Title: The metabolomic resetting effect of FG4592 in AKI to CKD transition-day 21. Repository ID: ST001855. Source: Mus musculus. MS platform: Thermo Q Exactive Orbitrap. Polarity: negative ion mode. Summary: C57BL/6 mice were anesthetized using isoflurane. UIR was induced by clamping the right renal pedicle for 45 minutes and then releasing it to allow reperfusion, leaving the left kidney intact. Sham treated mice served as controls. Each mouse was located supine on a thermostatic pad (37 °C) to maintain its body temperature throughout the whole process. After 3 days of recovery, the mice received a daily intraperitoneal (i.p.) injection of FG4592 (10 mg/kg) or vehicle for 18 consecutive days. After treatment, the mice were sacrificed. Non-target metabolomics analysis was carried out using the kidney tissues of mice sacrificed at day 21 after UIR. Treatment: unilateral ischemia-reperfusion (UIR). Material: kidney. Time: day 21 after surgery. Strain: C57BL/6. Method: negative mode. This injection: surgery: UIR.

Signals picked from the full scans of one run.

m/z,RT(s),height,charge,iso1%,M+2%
551.202,637,3.4e4,-,-,-
213.149,637,3.0e4,-,-,-
197.807,639,4.2e5,-,-,-
497.138,639,4.1e5,1,28,15
277.073,639,3.9e5,1,10,-
209.095,639,3.3e5,-,-,-
195.810,639,3.1e5,-,-,-
383.051,639,2.8e5,1,17,13
209.093,639,2.2e5,-,-,-
153.867,639,1.5e5,-,-,-
737.323,639,1.4e5,1,36,-
257.819,639,1.1e5,-,-,-
209.071,639,9.7e4,-,-,-
484.187,639,8.9e4,-,-,-
255.822,639,8.4e4,-,-,-
345.060,639,7.5e4,-,-,-
155.864,639,7.5e4,-,-,-
209.101,639,6.8e4,-,-,-
349.003,639,6.0e4,-,-,-
269.041,639,6.0e4,-,-,-
95.950,639,5.8e4,-,-,-
209.001,639,5.2e4,-,-,-
509.147,639,4.9e4,-,-,-
150.041,639,3.1e4,-,-,-
316.890,639,5.4e4,-,-,-
575.115,639,4.1e4,-,-,-
148.905,639,3.1e4,-,-,-
611.223,639,3.0e4,-,-,-
323.066,639,3.0e4,-,-,-
172.039,639,2.9e4,-,-,-
531.211,640,6.6e4,-,-,-
330.237,640,3.5e4,-,-,-
418.151,640,3.3e4,-,-,-
265.145,640,3.0e4,-,-,-
343.995,640,2.7e4,-,-,-
134.046,641,6.3e5,-,-,-
573.235,641,3.9e5,1,35,8
137.023,641,3.5e5,-,-,-
88.039,641,2.4e5,-,-,-
397.227,641,2.3e5,1,21,-
598.248,641,8.7e4,2,56,-
563.206,641,8.6e4,1,37,-
334.996,641,3.2e4,-,-,-
230.122,641,2.9e4,-,-,-
157.013,641,2.8e4,-,-,-
169.086,641,2.8e4,-,-,-
325.202,641,2.7e4,-,-,-
148.042,641,3.2e5,-,-,-
116.034,641,2.5e5,-,-,-
590.225,641,9.8e4,-,-,-
160.934,641,3.1e4,-,-,-
127.002,641,3.0e4,-,-,-
118.028,641,2.6e4,-,-,-
154.025,641,2.5e4,-,-,-
146.965,642,3.2e5,-,-,-
251.096,642,2.4e5,1,14,-
465.189,642,4.3e4,-,-,-
126.928,642,2.8e4,-,-,-
87.007,642,4.4e5,-,-,-
221.085,642,2.7e5,1,14,-
275.096,642,1.4e5,-,-,-
448.198,642,8.7e4,-,-,-
129.974,642,6.3e4,-,-,-
125.899,642,4.7e4,-,-,-
134.889,642,2.7e4,-,-,-
259.192,643,5.0e4,-,-,-
280.983,644,2.5e4,-,-,-
410.146,644,6.3e5,1,21,-
347.150,644,4.4e5,1,21,-
136.998,644,3.6e5,-,-,-
447.076,644,2.5e5,1,34,-
273.114,644,8.7e4,-,-,-
453.160,644,4.8e4,-,-,-
407.172,644,4.0e4,-,-,-
199.076,644,3.9e4,-,-,-
161.081,644,2.9e4,-,-,-
178.086,644,2.8e4,-,-,-
315.161,645,5.4e4,-,-,-
310.990,645,3.6e4,-,-,-
94.028,645,2.5e4,-,-,-
395.211,646,8.3e4,-,-,-
201.905,646,4.9e4,-,-,-
96.959,646,3.4e4,-,-,-
318.063,647,1.0e5,-,-,-
371.208,647,9.7e4,-,-,-
235.953,647,5.1e4,-,-,-
301.073,647,4.7e4,-,-,-
169.014,647,3.8e4,-,-,-
291.044,647,3.3e4,-,-,-
221.081,647,4.6e4,-,-,-
100.039,647,2.7e4,-,-,-
126.904,649,2.1e5,-,-,-
125.898,649,4.2e4,-,-,-
248.960,649,4.0e4,-,-,-
294.954,649,3.6e4,-,-,-
174.886,649,3.3e4,-,-,-
196.061,649,3.2e4,-,-,-
362.941,649,2.7e4,-,-,-
135.893,650,6.5e5,-,-,-
251.096,650,1.9e5,-,-,-
